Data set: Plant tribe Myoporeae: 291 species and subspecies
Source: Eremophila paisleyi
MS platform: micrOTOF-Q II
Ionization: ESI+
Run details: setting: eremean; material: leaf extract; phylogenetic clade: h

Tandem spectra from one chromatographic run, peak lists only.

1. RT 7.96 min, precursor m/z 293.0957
-----
(147.0435,100%)
(119.0496,19%)
(148.0457,12%)
(120.0563,6%)
(91.0523,5%)
(245.1226,5%)
(145.1000,3%)
-----

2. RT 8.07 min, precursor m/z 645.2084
-----
(317.0660,100%)
(318.0678,16%)
(627.2044,10%)
(149.0955,4%)
(645.2121,3%)
(628.2141,2%)
(319.0726,2%)
(167.1084,2%)
(177.0540,1%)
-----

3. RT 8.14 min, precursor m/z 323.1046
-----
(177.0560,100%)
(145.0305,29%)
(163.0378,20%)
(149.0579,8%)
(117.0326,8%)
(178.0569,7%)
(109.0620,5%)
-----

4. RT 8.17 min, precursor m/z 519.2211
-----
(357.1694,100%)
(339.1622,27%)
(358.1752,17%)
(205.1643,15%)
(199.1453,12%)
(235.1829,12%)
(340.1596,10%)
(217.1595,8%)
(253.1817,7%)
(189.1566,6%)
(171.0206,5%)
(206.1623,5%)
(270.2057,5%)
(255.2021,5%)
(85.0391,5%)
(145.0506,4%)
(340.3058,4%)
(163.0378,4%)
-----

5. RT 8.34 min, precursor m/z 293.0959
-----
(147.0442,100%)
(119.0485,12%)
(148.0502,11%)
(111.0461,5%)
(91.0562,4%)
-----

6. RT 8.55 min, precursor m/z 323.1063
-----
(177.0542,100%)
(145.0293,34%)
(178.0572,14%)
(89.0416,4%)
(111.0489,3%)
(163.0375,3%)
(117.0302,3%)
(161.1032,3%)
(83.0484,3%)
-----

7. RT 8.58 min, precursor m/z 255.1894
-----
(159.1173,100%)
(85.0654,75%)
(201.1641,44%)
(135.1181,30%)
(119.0853,29%)
(161.1339,26%)
(105.0692,25%)
(175.1480,21%)
(160.1201,18%)
(219.1746,16%)
(93.0698,16%)
(149.1320,15%)
(177.1630,15%)
(95.0852,15%)
(125.0992,14%)
(107.0853,14%)
(121.1005,14%)
(162.1330,11%)
(133.1029,9%)
(131.0857,9%)
(145.1051,8%)
(81.0691,8%)
-----

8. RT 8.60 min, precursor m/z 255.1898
-----
(159.1176,100%)
(85.0647,62%)
(201.1662,31%)
(161.1332,28%)
(105.0705,22%)
(119.0852,20%)
(135.1190,19%)
(160.1196,19%)
(107.0855,17%)
(177.1626,17%)
(95.0855,17%)
(125.0980,16%)
(175.1464,14%)
(93.0707,12%)
(133.1018,11%)
(219.1743,10%)
(121.1013,9%)
(149.1287,9%)
(145.0993,9%)
(109.1029,8%)
(71.0500,7%)
(131.0853,7%)
-----

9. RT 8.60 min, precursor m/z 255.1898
-----
(159.1173,100%)
(85.0655,64%)
(161.1324,38%)
(201.1641,36%)
(119.0868,24%)
(135.1169,22%)
(175.1477,19%)
(95.0848,17%)
(107.0856,15%)
(105.0710,14%)
(121.1020,14%)
(177.1650,14%)
(93.0702,13%)
(125.0946,13%)
(160.1191,11%)
(219.1770,11%)
(133.1002,11%)
(145.1005,10%)
(131.0842,8%)
(149.1331,8%)
(177.1264,7%)
(81.0698,7%)
-----

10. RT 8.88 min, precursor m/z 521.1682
-----
(359.1160,100%)
(361.0882,36%)
(360.1185,24%)
(177.0531,10%)
(85.0286,6%)
(463.1840,6%)
(146.0774,6%)
-----

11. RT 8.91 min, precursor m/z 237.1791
-----
(69.0327,100%)
(93.0699,74%)
(135.1159,56%)
(109.1021,39%)
(107.0865,35%)
(135.0798,31%)
(81.0688,24%)
(95.0853,21%)
(111.0839,20%)
(159.1195,19%)
(121.0997,17%)
(105.0709,17%)
(123.1192,16%)
(119.0860,14%)
(85.0636,14%)
(145.1025,13%)
(133.1022,12%)
(161.1391,12%)
(67.0519,12%)
(91.0540,11%)
(201.1635,10%)
(69.0696,10%)
-----

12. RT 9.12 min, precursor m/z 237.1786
-----
(149.0968,100%)
(123.1172,59%)
(219.1760,54%)
(111.0792,40%)
(204.1504,32%)
(81.0712,25%)
(121.0986,24%)
(145.1043,23%)
(93.0709,22%)
(95.0862,20%)
(135.1177,20%)
(105.0700,20%)
(163.1138,20%)
(109.1027,18%)
(161.1327,17%)
(107.0869,17%)
(119.0836,17%)
(189.1307,15%)
(133.1003,14%)
(150.1046,14%)
(97.0674,13%)
(69.0343,13%)
-----

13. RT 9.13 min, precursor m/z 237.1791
-----
(149.0961,100%)
(123.1169,64%)
(219.1750,52%)
(111.0805,45%)
(81.0704,28%)
(161.1328,27%)
(107.0854,26%)
(163.1128,26%)
(204.1507,24%)
(93.0716,23%)
(95.0865,21%)
(189.1288,20%)
(135.1176,17%)
(121.1045,15%)
(97.0638,15%)
(109.1009,14%)
(119.0857,12%)
(91.0554,12%)
(105.0716,12%)
(150.1039,11%)
(83.0847,11%)
(159.1217,11%)
-----

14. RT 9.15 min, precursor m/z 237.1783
-----
(149.0965,100%)
(123.1169,73%)
(219.1741,60%)
(111.0809,46%)
(204.1514,41%)
(163.1139,32%)
(81.0699,25%)
(161.1344,24%)
(121.1004,23%)
(107.0855,20%)
(135.1165,19%)
(95.0850,18%)
(189.1288,18%)
(109.1020,17%)
(150.0987,15%)
(119.0847,13%)
(93.0720,13%)
(105.0716,12%)
(97.0651,12%)
(220.1795,11%)
(159.1149,10%)
(69.0701,10%)
-----

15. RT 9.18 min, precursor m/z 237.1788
-----
(149.0986,100%)
(219.1752,58%)
(123.1183,48%)
(163.1134,34%)
(111.0819,33%)
(81.0692,26%)
(135.1178,24%)
(107.0853,23%)
(204.1532,22%)
(135.0787,20%)
(93.0713,19%)
(159.1162,19%)
(150.0995,17%)
(161.1338,17%)
(109.1009,16%)
(105.0688,14%)
(121.1054,14%)
(95.0876,13%)
(119.0855,12%)
(91.0526,10%)
(145.1068,9%)
(189.1273,8%)
-----

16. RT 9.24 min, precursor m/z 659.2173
-----
(331.0837,100%)
(332.0850,23%)
(641.2236,21%)
(149.0966,14%)
(642.2313,8%)
(311.1476,5%)
(643.2404,4%)
(333.0866,4%)
(167.1033,4%)
(147.0429,3%)
(331.2138,3%)
(193.1603,2%)
-----

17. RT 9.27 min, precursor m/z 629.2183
-----
(301.0718,100%)
(302.0732,18%)
(149.0958,16%)
(611.2072,13%)
(612.2086,8%)
(121.1044,4%)
(613.2311,4%)
(311.1370,4%)
(612.4932,4%)
(150.1021,3%)
(303.0751,3%)
-----

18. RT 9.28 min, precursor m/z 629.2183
-----
(301.0717,100%)
(302.0760,16%)
(611.2139,14%)
(149.0958,9%)
(612.2056,8%)
(311.1428,4%)
(293.1379,3%)
(167.1052,3%)
(442.8140,2%)
-----

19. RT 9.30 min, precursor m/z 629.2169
-----
(301.0724,100%)
(611.2144,19%)
(302.0732,18%)
(149.0997,14%)
(311.1500,5%)
(612.2112,4%)
(612.2612,4%)
(167.1105,3%)
(613.2197,3%)
(303.0809,2%)
(237.1604,2%)
(293.1508,2%)
(465.1159,2%)
(81.0679,2%)
(291.2160,2%)
-----

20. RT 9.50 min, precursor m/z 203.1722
-----
(105.0697,100%)
(119.0860,69%)
(91.0546,66%)
(147.1181,45%)
(95.0858,44%)
(81.0697,33%)
(67.0536,28%)
(133.1015,28%)
(109.1020,27%)
(107.0851,22%)
(121.1024,21%)
(93.0712,16%)
(148.1213,15%)
(69.0660,14%)
(79.0531,13%)
(117.0716,12%)
(145.1017,11%)
(146.1058,10%)
(131.0855,9%)
(161.1306,8%)
(65.0362,8%)
(161.0977,8%)
-----

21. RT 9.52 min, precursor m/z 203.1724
-----
(105.0702,100%)
(119.0863,64%)
(91.0539,58%)
(147.1193,57%)
(133.1004,38%)
(81.0697,34%)
(107.0859,29%)
(93.0692,25%)
(109.1025,20%)
(95.0888,19%)
(79.0538,16%)
(106.0728,15%)
(67.0529,13%)
(145.1035,11%)
(123.1175,11%)
(148.1171,11%)
(131.0896,10%)
(92.0576,8%)
(161.1334,7%)
(121.1025,6%)
(135.1173,6%)
(120.1049,6%)
-----

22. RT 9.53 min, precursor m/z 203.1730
-----
(105.0699,100%)
(91.0543,87%)
(147.1168,77%)
(119.0866,59%)
(95.0872,43%)
(81.0709,40%)
(79.0537,39%)
(93.0707,30%)
(133.1006,29%)
(67.0532,25%)
(109.1012,23%)
(107.0863,20%)
(121.0990,19%)
(145.1038,14%)
(161.1327,12%)
(117.0697,11%)
(131.0862,10%)
(69.0727,9%)
(160.1243,9%)
(92.0584,9%)
(148.1214,8%)
(120.0876,8%)
-----

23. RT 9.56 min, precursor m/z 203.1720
-----
(105.0714,100%)
(91.0545,77%)
(147.1175,70%)
(119.0857,57%)
(95.0867,48%)
(93.0697,42%)
(81.0702,31%)
(109.1037,30%)
(133.1023,28%)
(79.0556,28%)
(107.0852,25%)
(67.0548,22%)
(120.0900,18%)
(145.1028,16%)
(121.1013,12%)
(106.0741,12%)
(131.0879,10%)
(148.1231,9%)
(161.1322,7%)
(123.1190,7%)
(77.0362,7%)
(103.0552,7%)
-----

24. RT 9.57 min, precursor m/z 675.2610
-----
(147.0440,100%)
(675.2637,17%)
(165.0579,13%)
(149.0954,13%)
(349.1580,8%)
(148.0488,8%)
(167.1033,6%)
(330.0984,5%)
(167.1626,5%)
(350.1564,4%)
(394.7603,4%)
-----

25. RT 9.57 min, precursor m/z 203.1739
-----
(105.0699,100%)
(119.0849,84%)
(147.1159,80%)
(91.0544,72%)
(95.0857,48%)
(93.0710,33%)
(79.0537,30%)
(107.0864,29%)
(81.0703,27%)
(109.1025,25%)
(147.1471,22%)
(133.0992,18%)
(67.0547,18%)
(121.1016,17%)
(69.0699,13%)
(131.0845,13%)
(106.0733,12%)
(159.1132,11%)
(145.0995,11%)
(161.1379,10%)
(120.0975,9%)
(146.0984,9%)
-----

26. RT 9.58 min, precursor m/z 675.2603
-----
(147.0429,100%)
(675.2649,30%)
(311.1053,16%)
(165.0573,13%)
(149.0964,13%)
(349.1656,7%)
(81.0699,7%)
(331.1515,7%)
(167.1172,7%)
(148.0456,6%)
(350.1564,5%)
(119.0587,5%)
(121.1093,5%)
(332.1637,5%)
(183.0661,4%)
(513.2253,4%)
(65.0356,4%)
(177.0570,3%)
(309.1018,3%)
(329.1044,3%)
-----

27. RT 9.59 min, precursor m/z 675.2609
-----
(147.0443,100%)
(675.2576,18%)
(149.0946,15%)
(165.0563,14%)
(331.1509,9%)
(148.0472,8%)
(349.1665,7%)
(167.1067,6%)
(329.1034,6%)
(311.1165,5%)
(313.1398,5%)
(350.1663,5%)
(177.0572,4%)
(183.0640,3%)
(394.2601,3%)
(119.0514,3%)
(91.0558,3%)
(201.1560,3%)
-----

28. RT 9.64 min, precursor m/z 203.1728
-----
(105.0705,100%)
(119.0854,96%)
(147.1161,54%)
(109.1007,31%)
(81.0697,29%)
(93.0687,29%)
(133.1030,28%)
(91.0552,27%)
(145.1017,21%)
(95.0854,19%)
(107.0871,18%)
(67.0550,16%)
(121.1025,15%)
(123.1170,15%)
(131.0865,15%)
(161.1327,11%)
(79.0565,10%)
(69.0714,9%)
(159.1185,9%)
(120.0896,8%)
(148.1176,7%)
(106.0758,7%)
-----

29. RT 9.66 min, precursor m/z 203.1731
-----
(119.0865,100%)
(105.0707,70%)
(147.1173,50%)
(109.1025,27%)
(133.1017,26%)
(95.0851,24%)
(81.0705,22%)
(145.1019,21%)
(79.0535,20%)
(91.0554,20%)
(93.0700,18%)
(107.0873,17%)
(123.1202,17%)
(67.0569,15%)
(131.0867,15%)
(69.0699,13%)
(120.0896,11%)
(106.0736,10%)
(161.1312,9%)
(121.0990,9%)
(117.0703,6%)
(160.1220,5%)
-----

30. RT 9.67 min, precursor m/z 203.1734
-----
(119.0862,100%)
(105.0701,91%)
(147.1174,42%)
(109.1010,31%)
(95.0862,30%)
(81.0701,28%)
(91.0552,26%)
(133.1019,24%)
(121.1002,21%)
(107.0855,20%)
(123.1168,19%)
(145.1016,19%)
(93.0707,18%)
(67.0540,16%)
(131.0871,15%)
(69.0698,13%)
(79.0538,13%)
(161.1331,10%)
(160.1242,9%)
(77.0401,7%)
(117.0717,7%)
(106.0752,6%)
-----

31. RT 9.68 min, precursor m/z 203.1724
-----
(119.0863,100%)
(105.0701,89%)
(147.1188,39%)
(109.1025,29%)
(95.0874,26%)
(81.0707,26%)
(93.0696,25%)
(91.0537,25%)
(133.1006,23%)
(107.0875,19%)
(67.0554,18%)
(69.0692,12%)
(145.1023,12%)
(123.1189,12%)
(121.1037,11%)
(106.0747,10%)
(161.1334,10%)
(77.0383,9%)
(79.0572,8%)
(148.1241,7%)
(131.0856,6%)
(117.0697,5%)
-----

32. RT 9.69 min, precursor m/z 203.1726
-----
(105.0709,100%)
(119.0867,99%)
(91.0535,53%)
(147.1164,50%)
(81.0699,37%)
(95.0847,33%)
(93.0697,32%)
(133.1011,31%)
(109.1010,27%)
(67.0536,25%)
(107.0863,22%)
(79.0549,21%)
(123.1172,18%)
(145.1023,17%)
(69.0705,15%)
(120.0897,15%)
(161.1302,13%)
(121.1008,12%)
(131.0890,11%)
(117.0707,8%)
(106.0729,8%)
(160.1233,8%)
-----

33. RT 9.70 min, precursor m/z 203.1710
-----
(119.0863,100%)
(105.0709,84%)
(147.1187,47%)
(81.0701,31%)
(95.0870,31%)
(67.0548,27%)
(91.0565,26%)
(133.1015,24%)
(109.1009,22%)
(93.0694,21%)
(107.0847,19%)
(145.1008,18%)
(120.0897,16%)
(121.1023,16%)
(79.0558,15%)
(131.0866,13%)
(123.1196,10%)
(77.0401,10%)
(69.0698,9%)
(160.1277,9%)
(161.1298,8%)
(134.1082,6%)
-----

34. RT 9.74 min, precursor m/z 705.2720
-----
(177.0555,100%)
(178.0658,10%)
(339.1101,8%)
(543.2486,8%)
(149.0935,7%)
(167.1073,7%)
(349.1641,6%)
(148.0581,5%)
(363.1933,5%)
-----

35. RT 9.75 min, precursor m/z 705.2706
-----
(177.0556,100%)
(705.2789,39%)
(178.0574,15%)
(149.0973,11%)
(349.1773,7%)
(350.1670,6%)
(165.0617,5%)
(167.1057,5%)
(544.2216,5%)
(71.0560,4%)
(145.0312,4%)
(129.8675,3%)
(183.1053,3%)
(147.0430,3%)
-----

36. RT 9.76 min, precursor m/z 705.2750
-----
(177.0550,100%)
(705.2815,25%)
(149.0939,14%)
(178.0577,11%)
(177.1113,7%)
(349.1677,6%)
(167.1071,5%)
(165.0540,5%)
(150.1012,4%)
(331.1537,4%)
(359.0908,4%)
(81.0797,4%)
(145.0310,3%)
(147.0466,3%)
(544.2566,3%)
(350.1708,2%)
(195.0632,2%)
(235.1844,2%)
(341.1006,2%)
(119.0486,2%)
-----

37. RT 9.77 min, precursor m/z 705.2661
-----
(177.0552,100%)
(178.0603,10%)
(149.0940,5%)
(165.0537,5%)
(145.0246,4%)
(339.1105,4%)
(349.1576,3%)
(119.0486,3%)
(147.0433,3%)
(526.1913,3%)
(543.2461,3%)
(331.1454,2%)
(331.1996,2%)
(360.1038,2%)
(121.1067,2%)
(195.0639,2%)
(192.0848,2%)
(359.1145,2%)
(167.1052,2%)
(295.1549,2%)
(81.0731,2%)
(146.0379,2%)
-----

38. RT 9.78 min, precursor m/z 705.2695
-----
(177.0551,100%)
(178.0606,11%)
(149.0964,6%)
(349.1604,6%)
(145.0269,4%)
(166.0566,3%)
(331.1549,3%)
(165.0501,3%)
(543.2150,3%)
(147.0411,2%)
(81.0675,2%)
(349.3207,2%)
(541.1635,2%)
(167.1090,2%)
(97.0430,2%)
(359.1023,2%)
(526.2263,2%)
(431.3579,2%)
(525.3162,2%)
(109.0625,2%)
(334.3192,2%)
-----

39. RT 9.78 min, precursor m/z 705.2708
-----
(177.0559,100%)
(705.2731,28%)
(149.0961,11%)
(178.0601,10%)
(165.0544,8%)
(167.1065,5%)
(195.0642,4%)
(331.1595,3%)
(349.1643,3%)
(339.0995,3%)
(543.2387,3%)
(313.1419,2%)
(359.1224,2%)
(179.0548,2%)
(145.0427,2%)
(341.0999,2%)
(223.1366,2%)
(147.0447,2%)
(652.4021,2%)
(81.0699,1%)
(90.0451,1%)
-----

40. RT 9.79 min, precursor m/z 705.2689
-----
(177.0559,100%)
(178.0580,11%)
(149.0958,8%)
(165.0527,6%)
(543.2236,5%)
(349.1635,5%)
(331.1535,4%)
(145.0298,3%)
(81.0740,3%)
(167.1115,3%)
(359.1070,2%)
(525.2111,2%)
(147.0384,2%)
(149.0638,2%)
(195.0606,2%)
(341.1151,2%)
(451.1305,2%)
(177.1549,2%)
(235.1989,2%)
(507.2297,2%)
(541.1673,2%)
(117.0384,2%)
-----

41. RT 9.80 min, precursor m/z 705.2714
-----
(177.0565,100%)
(705.2716,28%)
(178.0573,14%)
(149.0991,11%)
(349.1707,7%)
(165.0582,6%)
(167.1080,6%)
(543.2639,6%)
(195.0613,4%)
(543.2153,4%)
(145.0286,3%)
(331.1493,3%)
(147.0469,2%)
(121.1136,2%)
(341.1048,2%)
(351.1685,2%)
(85.0563,2%)
(359.1168,2%)
(350.1727,2%)
(332.3440,2%)
(267.0869,2%)
(253.1815,2%)
-----

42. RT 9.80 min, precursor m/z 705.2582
-----
(177.0548,100%)
(149.0979,11%)
(178.0572,10%)
(349.1650,4%)
(167.1065,4%)
(145.0299,4%)
(147.0499,4%)
(331.1617,3%)
(165.0506,3%)
(195.0634,3%)
(359.1175,3%)
(339.1044,3%)
(81.0747,3%)
(350.1655,3%)
(543.2108,2%)
(340.1115,2%)
(313.1451,2%)
-----

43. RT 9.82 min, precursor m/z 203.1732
-----
(105.0704,100%)
(119.0877,92%)
(147.1181,52%)
(95.0866,40%)
(91.0584,30%)
(67.0543,28%)
(81.0708,28%)
(109.1014,25%)
(79.0557,23%)
(133.1000,23%)
(121.1009,15%)
(107.0864,15%)
(145.1049,14%)
(93.0731,14%)
(123.1188,14%)
(106.0739,13%)
(77.0378,12%)
(69.0718,11%)
(120.0878,11%)
(122.1090,11%)
(131.0853,9%)
(117.0703,9%)
-----

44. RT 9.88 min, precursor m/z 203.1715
-----
(105.0713,100%)
(119.0863,73%)
(147.1171,52%)
(133.1023,46%)
(95.0862,43%)
(91.0528,38%)
(93.0699,34%)
(107.0839,28%)
(161.1339,22%)
(67.0533,19%)
(109.1033,18%)
(81.0702,16%)
(145.1018,15%)
(131.0866,14%)
(148.1212,13%)
(173.1317,11%)
(121.1029,10%)
(118.0718,10%)
(83.0871,10%)
(117.0679,9%)
(69.0708,9%)
(79.0531,8%)
-----

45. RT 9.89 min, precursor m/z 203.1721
-----
(105.0698,100%)
(119.0861,50%)
(147.1176,48%)
(133.1028,43%)
(91.0532,41%)
(95.0862,37%)
(81.0693,23%)
(93.0696,18%)
(161.1336,17%)
(145.0996,16%)
(69.0713,16%)
(109.1003,12%)
(67.0566,12%)
(121.1020,12%)
(79.0569,9%)
(106.0740,8%)
(131.0886,7%)
(107.0861,7%)
(159.1183,6%)
(148.1224,5%)
(117.0708,5%)
(80.0552,5%)
-----

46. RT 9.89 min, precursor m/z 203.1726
-----
(105.0704,100%)
(119.0851,78%)
(95.0869,48%)
(147.1180,45%)
(91.0546,41%)
(133.1018,36%)
(107.0849,26%)
(121.1039,25%)
(93.0698,22%)
(145.1013,21%)
(69.0691,18%)
(67.0530,17%)
(81.0719,15%)
(79.0541,15%)
(109.0995,13%)
(106.0736,11%)
(131.0857,9%)
(117.0685,8%)
(134.1042,8%)
(123.1174,8%)
(161.1339,7%)
(83.0836,7%)
-----

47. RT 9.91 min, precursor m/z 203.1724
-----
(105.0717,100%)
(119.0852,76%)
(147.1166,58%)
(95.0868,40%)
(133.1020,30%)
(91.0547,29%)
(81.0696,28%)
(93.0703,22%)
(67.0542,20%)
(109.1013,19%)
(79.0550,16%)
(145.1000,15%)
(131.0853,14%)
(161.1334,14%)
(121.1035,14%)
(107.0859,13%)
(160.1211,10%)
(106.0703,7%)
(77.0377,7%)
(120.0946,6%)
(69.0704,6%)
(117.0692,6%)
-----

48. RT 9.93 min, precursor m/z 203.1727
-----
(105.0698,100%)
(119.0865,60%)
(147.1171,52%)
(95.0861,35%)
(91.0542,34%)
(133.1016,31%)
(81.0698,22%)
(67.0546,21%)
(93.0711,18%)
(107.0847,17%)
(109.1001,16%)
(131.0861,15%)
(79.0539,13%)
(145.1020,11%)
(161.1298,10%)
(121.1006,9%)
(69.0696,9%)
(106.0723,8%)
(117.0679,8%)
(120.0903,7%)
(148.1251,6%)
(146.1090,6%)
-----

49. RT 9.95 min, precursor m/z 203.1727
-----
(105.0703,100%)
(119.0852,54%)
(147.1179,53%)
(95.0857,42%)
(133.1012,37%)
(91.0547,29%)
(107.0853,24%)
(67.0552,23%)
(81.0703,23%)
(93.0692,20%)
(109.1007,19%)
(121.1020,14%)
(79.0547,13%)
(131.0867,11%)
(145.1011,11%)
(69.0694,11%)
(117.0698,9%)
(161.1326,9%)
(106.0735,7%)
(148.1219,7%)
(160.1232,6%)
(159.1184,6%)
-----

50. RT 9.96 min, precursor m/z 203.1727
-----
(105.0705,100%)
(119.0859,65%)
(147.1181,52%)
(95.0860,52%)
(91.0545,44%)
(133.1023,38%)
(93.0695,27%)
(81.0700,26%)
(67.0540,25%)
(109.1006,22%)
(107.0856,20%)
(79.0545,20%)
(121.1018,15%)
(131.0863,15%)
(161.1332,14%)
(145.1036,12%)
(69.0695,10%)
(117.0715,9%)
(106.0748,8%)
(77.0373,8%)
(148.1217,8%)
(120.0907,6%)
-----

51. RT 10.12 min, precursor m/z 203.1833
-----
(105.0704,100%)
(147.1167,86%)
(119.0862,63%)
(133.1023,43%)
(107.0858,40%)
(91.0537,39%)
(95.0863,35%)
(93.0688,22%)
(81.0711,20%)
(79.0541,19%)
(109.1014,18%)
(67.0538,16%)
(145.1025,15%)
(161.1311,11%)
(148.1210,10%)
(106.0742,10%)
(131.0840,10%)
(69.0692,9%)
(146.1064,9%)
(117.0720,9%)
(121.0996,8%)
(120.0868,8%)
-----

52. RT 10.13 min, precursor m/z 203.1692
-----
(147.1174,100%)
(105.0711,89%)
(119.0853,56%)
(95.0863,56%)
(91.0549,50%)
(133.1023,37%)
(93.0706,24%)
(109.1009,22%)
(67.0536,21%)
(81.0701,20%)
(107.0851,17%)
(79.0532,14%)
(131.0863,11%)
(161.1317,10%)
(148.1199,10%)
(145.1007,10%)
(121.1045,9%)
(106.0726,7%)
(117.0702,7%)
(69.0706,7%)
(120.0888,6%)
(132.0947,6%)
-----

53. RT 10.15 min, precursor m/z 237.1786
-----
(219.1760,100%)
(204.1530,70%)
(111.0825,59%)
(189.1282,35%)
(147.1210,25%)
(220.1781,21%)
(205.1539,20%)
(105.0715,17%)
(121.1001,16%)
(109.1000,15%)
(119.0875,15%)
(163.1097,15%)
(135.0787,13%)
(93.0715,13%)
(97.0667,13%)
(107.0869,11%)
(83.0853,10%)
(135.1103,10%)
(123.0782,9%)
(159.1187,9%)
(95.0863,8%)
(176.1432,8%)
-----

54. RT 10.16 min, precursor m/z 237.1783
-----
(219.1758,100%)
(204.1505,77%)
(111.0806,62%)
(189.1279,31%)
(97.0666,21%)
(147.1167,20%)
(220.1810,20%)
(163.1116,20%)
(135.1147,12%)
(107.0865,12%)
(135.0779,12%)
(205.1539,11%)
(105.0703,11%)
(109.1037,11%)
(159.1192,8%)
(93.0701,8%)
(190.1334,6%)
(161.0957,6%)
(121.1023,6%)
(95.0879,5%)
(145.1017,5%)
(123.1164,5%)
-----

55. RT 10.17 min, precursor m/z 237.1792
-----
(219.1742,100%)
(204.1520,65%)
(111.0805,53%)
(189.1280,34%)
(97.0649,19%)
(220.1797,18%)
(147.1166,16%)
(163.1125,13%)
(135.0818,13%)
(121.1001,11%)
(205.1572,10%)
(105.0715,9%)
(109.1018,7%)
(119.0834,6%)
(190.1300,6%)
(135.1144,6%)
(159.1160,5%)
(93.0704,5%)
(123.1164,5%)
(164.1188,5%)
(145.1018,5%)
(67.0573,5%)
-----

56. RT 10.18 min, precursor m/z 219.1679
-----
(147.1164,100%)
(204.1521,91%)
(189.1280,86%)
(111.0806,73%)
(105.0702,65%)
(119.0863,53%)
(133.1009,39%)
(107.0866,25%)
(109.1004,24%)
(95.0844,23%)
(97.0651,23%)
(93.0709,22%)
(121.0999,20%)
(145.1000,20%)
(159.1176,18%)
(131.0847,18%)
(161.1301,16%)
(67.0529,15%)
(112.0830,14%)
(69.0695,13%)
(117.0712,13%)
(123.1166,13%)
-----

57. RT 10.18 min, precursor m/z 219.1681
-----
(204.1505,100%)
(189.1297,86%)
(147.1168,68%)
(111.0803,62%)
(105.0693,56%)
(119.0863,31%)
(133.0999,29%)
(97.0646,25%)
(107.0878,19%)
(121.0996,16%)
(109.1018,15%)
(190.1306,14%)
(205.1545,13%)
(145.1013,13%)
(135.0815,12%)
(161.0993,12%)
(95.0870,11%)
(131.0850,10%)
(161.1320,10%)
(93.0718,9%)
(163.1126,9%)
(159.1165,9%)
-----

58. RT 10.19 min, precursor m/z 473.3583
-----
(219.1762,100%)
(237.1862,87%)
(220.1751,22%)
(238.1860,11%)
(173.1313,8%)
(81.0424,4%)
-----

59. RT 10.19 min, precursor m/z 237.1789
-----
(219.1746,100%)
(204.1514,74%)
(111.0805,62%)
(189.1275,30%)
(220.1782,19%)
(97.0656,17%)
(147.1179,16%)
(163.1122,16%)
(135.0819,12%)
(109.1015,11%)
(205.1557,11%)
(121.1022,9%)
(105.0703,8%)
(107.0863,7%)
(176.1177,6%)
(135.1162,6%)
(190.1314,5%)
(159.1185,5%)
(161.0964,5%)
(164.1211,5%)
(145.1022,5%)
(95.0851,5%)
-----

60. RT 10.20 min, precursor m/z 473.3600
-----
(237.1842,100%)
(219.1754,96%)
(220.1792,18%)
(238.1858,17%)
(221.1847,4%)
(203.1873,3%)
(273.8354,3%)
(185.1316,3%)
(111.0776,3%)
-----

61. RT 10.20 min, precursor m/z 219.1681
-----
(204.1504,100%)
(111.0806,79%)
(189.1282,77%)
(147.1182,32%)
(105.0702,29%)
(97.0650,22%)
(163.1120,19%)
(107.0847,18%)
(119.0838,15%)
(135.0814,15%)
(109.1029,14%)
(205.1556,12%)
(93.0725,12%)
(133.1028,12%)
(190.1292,10%)
(91.0541,9%)
(95.0870,9%)
(67.0541,8%)
(112.0836,8%)
(121.0991,8%)
(79.0526,7%)
(81.0723,7%)
-----

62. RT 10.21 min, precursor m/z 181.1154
-----
(107.0859,100%)
(135.1171,80%)
(93.0706,77%)
(121.1019,44%)
(91.0546,43%)
(79.0542,34%)
(95.0861,33%)
(119.0842,26%)
(105.0692,24%)
(81.0700,22%)
(145.1034,21%)
(163.1122,20%)
(121.0666,17%)
(67.0542,15%)
(69.0698,13%)
(109.1004,13%)
(123.0858,11%)
(83.0462,10%)
(139.0776,10%)
(108.0879,10%)
(77.0401,9%)
(111.0456,8%)
-----

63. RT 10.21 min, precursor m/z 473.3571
-----
(219.1757,100%)
(237.1847,61%)
(238.1910,13%)
(220.1776,12%)
(221.1850,3%)
(95.0836,2%)
(277.1029,2%)
-----
